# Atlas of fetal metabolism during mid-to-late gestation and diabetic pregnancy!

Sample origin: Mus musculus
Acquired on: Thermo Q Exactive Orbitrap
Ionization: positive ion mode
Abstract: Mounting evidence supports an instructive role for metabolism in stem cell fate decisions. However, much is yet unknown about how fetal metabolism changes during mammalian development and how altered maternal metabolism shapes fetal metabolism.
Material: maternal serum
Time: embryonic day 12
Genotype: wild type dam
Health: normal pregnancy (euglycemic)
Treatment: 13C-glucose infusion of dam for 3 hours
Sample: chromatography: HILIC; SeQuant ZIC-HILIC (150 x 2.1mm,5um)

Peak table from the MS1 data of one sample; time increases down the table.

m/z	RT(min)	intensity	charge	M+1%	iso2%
359.917	22.01	4.6e3	-	-	-
119.039	22.06	1.4e5	-	-	-
273.959	22.06	1.1e5	-	-	-
250.993	22.06	7.4e4	-	-	-
212.175	22.06	5.7e4	-	-	-
174.000	22.06	4.5e4	-	-	-
233.967	22.06	3.3e4	-	-	-
277.956	22.06	2.1e4	-	-	-
199.979	22.06	1.7e4	-	-	-
180.002	22.06	1.3e4	-	-	-
348.977	22.06	6.9e3	-	-	-
511.900	22.06	6.3e3	-	-	-
236.112	22.06	6.1e3	-	-	-
252.990	22.06	5.8e3	-	-	-
169.085	22.06	5.7e3	-	-	-
188.024	22.06	5.6e3	-	-	-
466.926	22.06	5.3e3	-	-	-
143.070	22.06	5.1e3	-	-	-
239.013	22.06	5.1e3	-	-	-
271.089	22.06	5.1e3	-	-	-
447.924	22.06	4.9e3	-	-	-
133.097	22.06	4.7e3	-	-	-
297.924	22.06	4.7e3	-	-	-
154.086	22.06	3.9e3	-	-	-
232.117	22.06	3.8e3	-	-	-
212.015	22.12	3.8e4	-	-	-
282.924	22.12	1.2e4	-	-	-
315.078	22.12	7.7e3	-	-	-
331.943	22.12	7.2e3	-	-	-
76.040	22.18	3.2e4	-	-	-
95.040	22.18	1.5e4	-	-	-
139.029	22.18	1.2e4	-	-	-
147.076	22.18	5.7e3	-	-	-
199.013	22.18	5.7e3	-	-	-
176.127	22.18	5.4e3	-	-	-
173.016	22.23	4.6e4	-	-	-
212.012	22.23	4.4e4	-	-	-
156.002	22.23	1.9e4	-	-	-
162.045	22.23	1.1e4	-	-	-
360.901	22.23	8.7e3	-	-	-
168.068	22.23	7.6e3	-	-	-
334.960	22.23	6.9e3	-	-	-
206.102	22.23	4.8e3	-	-	-
216.047	22.29	1.8e4	-	-	-
352.936	22.29	1.0e4	-	-	-
242.157	22.29	6.9e3	-	-	-
127.075	22.29	6.5e3	-	-	-
336.951	22.29	5.3e3	-	-	-
155.142	22.29	5.3e3	-	-	-
108.081	22.29	4.6e3	-	-	-
269.004	22.35	2.9e4	-	-	-
121.019	22.35	2.7e4	-	-	-
195.977	22.35	2.5e4	-	-	-
200.932	22.35	1.4e4	-	-	-
174.013	22.35	1.2e4	-	-	-
277.968	22.35	8.5e3	-	-	-
190.143	22.35	7.5e3	-	-	-
332.052	22.35	5.6e3	-	-	-
84.045	22.35	5.4e3	-	-	-
96.024	22.35	5.3e3	-	-	-
254.063	22.35	5.1e3	-	-	-
161.092	22.35	4.8e3	-	-	-
284.294	22.35	4.7e3	-	-	-
178.956	22.35	4.4e3	-	-	-
113.096	22.35	4.3e3	-	-	-
142.005	22.41	2.9e4	-	-	-
155.990	22.41	1.1e4	-	-	-
221.016	22.41	9.2e3	-	-	-
191.027	22.41	7.9e3	-	-	-
138.070	22.41	6.9e3	-	-	-
353.934	22.41	6.6e3	-	-	-
164.024	22.41	5.7e3	-	-	-
159.101	22.41	5.6e3	-	-	-
177.085	22.41	4.5e3	-	-	-
185.092	22.41	3.7e3	-	-	-
346.981	22.46	6.3e4	-	-	-
445.053	22.46	6.1e3	-	-	-
295.966	22.52	6.1e3	-	-	-
279.092	22.52	4.2e3	-	-	-
198.097	22.58	2.0e4	-	-	-
182.028	22.58	7.3e3	-	-	-
220.177	22.58	5.2e3	-	-	-
125.096	22.58	4.8e3	-	-	-
212.177	22.69	3.5e4	-	-	-
222.913	22.69	6.7e3	-	-	-
212.033	22.74	2.2e4	-	-	-
240.918	22.74	7.8e3	-	-	-
256.058	22.80	5.3e4	-	-	-
135.066	22.80	2.7e4	-	-	-
166.974	22.80	1.8e4	-	-	-
536.861	22.80	1.2e4	-	-	-
212.111	22.80	8.6e3	-	-	-
212.127	22.86	5.5e4	-	-	-
452.879	22.86	2.7e4	-	-	-
545.997	22.86	1.6e4	-	-	-
311.944	22.86	1.6e4	-	-	-
681.902	22.86	1.1e4	-	-	-
400.243	22.91	2.1e5	1	22	-
432.236	22.91	2.1e5	1	26	-
383.216	22.91	9.5e4	1	22	-
310.236	22.91	5.2e4	-	-	-
212.011	22.91	4.4e4	-	-	-
212.086	22.91	4.0e4	-	-	-
406.221	22.91	3.9e4	-	-	-
423.247	22.91	3.2e4	-	-	-
258.205	22.91	3.0e4	-	-	-
354.284	22.91	3.0e4	-	-	-
370.232	22.91	2.9e4	-	-	-
405.198	22.91	2.9e4	-	-	-
318.938	22.91	2.7e4	-	-	-
262.237	22.91	2.7e4	-	-	-
394.351	22.91	2.5e4	-	-	-
339.263	22.91	2.4e4	-	-	-
213.094	22.91	2.4e4	-	-	-
316.283	22.91	2.4e4	-	-	-
438.377	22.91	2.2e4	-	-	-
257.221	22.91	2.0e4	-	-	-
353.206	22.91	1.8e4	-	-	-
370.980	22.91	1.8e4	-	-	-
744.725	22.91	1.7e4	-	-	-
130.050	22.91	1.5e4	-	-	-
287.220	22.91	1.3e4	-	-	-
268.103	22.91	9.3e3	-	-	-
279.158	22.97	3.4e5	1	18	-
296.257	22.97	3.0e5	1	19	-
278.210	22.97	2.3e5	1	17	-
290.268	22.97	2.2e5	1	16	-
314.145	22.97	1.3e5	-	-	-
415.210	22.97	1.2e5	1	23	-
295.237	22.97	1.1e5	-	-	-
117.070	22.97	1.1e5	-	-	-
224.200	22.97	9.2e4	-	-	-
272.257	22.97	7.5e4	-	-	-
616.174	22.97	7.3e4	1	39	-
258.242	22.97	6.8e4	-	-	-
330.169	22.97	6.5e4	-	-	-
205.085	22.97	6.1e4	-	-	-
304.247	22.97	5.9e4	-	-	-
332.278	22.97	5.7e4	-	-	-
222.148	22.97	5.4e4	-	-	-
288.252	22.97	5.4e4	-	-	-
212.060	22.97	4.8e4	-	-	-
212.175	22.97	4.6e4	-	-	-
244.226	22.97	4.4e4	-	-	-
318.299	22.97	4.4e4	-	-	-
315.252	22.97	4.3e4	-	-	-
122.081	22.97	4.2e4	-	-	-
267.206	22.97	4.0e4	-	-	-
447.912	22.97	4.0e4	-	-	-
330.216	22.97	3.9e4	-	-	-
216.195	22.97	3.4e4	-	-	-
200.164	22.97	3.3e4	-	-	-
177.054	22.97	3.3e4	-	-	-
297.159	22.97	3.1e4	-	-	-
214.180	22.97	3.1e4	-	-	-
300.288	22.97	3.1e4	-	-	-
246.196	22.97	3.0e4	-	-	-
396.914	22.97	2.8e4	-	-	-
310.200	22.97	2.7e4	-	-	-
313.982	22.97	2.7e4	-	-	-
400.886	22.97	2.6e4	-	-	-
230.211	22.97	2.6e4	-	-	-
306.299	22.97	2.4e4	-	-	-
166.086	22.97	2.4e4	-	-	-
261.159	22.97	2.4e4	-	-	-
162.112	22.97	2.4e4	-	-	-
211.169	22.97	2.3e4	-	-	-
750.042	22.97	2.2e4	-	-	-
198.148	22.97	2.1e4	-	-	-
212.164	22.97	2.1e4	-	-	-
376.341	22.97	2.0e4	-	-	-
299.304	22.97	2.0e4	-	-	-
174.148	22.97	2.0e4	-	-	-
234.184	22.97	1.9e4	-	-	-
432.884	22.97	1.9e4	-	-	-
146.117	22.97	1.8e4	-	-	-
230.117	22.97	1.8e4	-	-	-
428.274	22.97	1.8e4	-	-	-
286.200	22.97	1.8e4	-	-	-
161.096	22.97	1.6e4	-	-	-
294.205	22.97	1.6e4	-	-	-
255.231	22.97	1.6e4	-	-	-
212.108	22.97	1.6e4	-	-	-
213.184	22.97	1.5e4	-	-	-
188.164	22.97	1.5e4	-	-	-
182.117	22.97	1.4e4	-	-	-
232.190	22.97	1.4e4	-	-	-
217.081	22.97	1.3e4	-	-	-
91.054	22.97	1.2e4	-	-	-
129.091	22.97	1.1e4	-	-	-
237.195	23.03	3.2e5	1	15	-
249.195	23.03	2.1e5	1	14	-
238.179	23.03	1.3e5	-	-	-
256.262	23.03	1.1e5	1	16	-
250.179	23.03	1.1e5	1	16	-
158.154	23.03	1.1e5	-	-	-
228.231	23.03	7.4e4	-	-	-
210.185	23.03	7.0e4	-	-	-
200.200	23.03	6.6e4	-	-	-
172.169	23.03	6.3e4	-	-	-
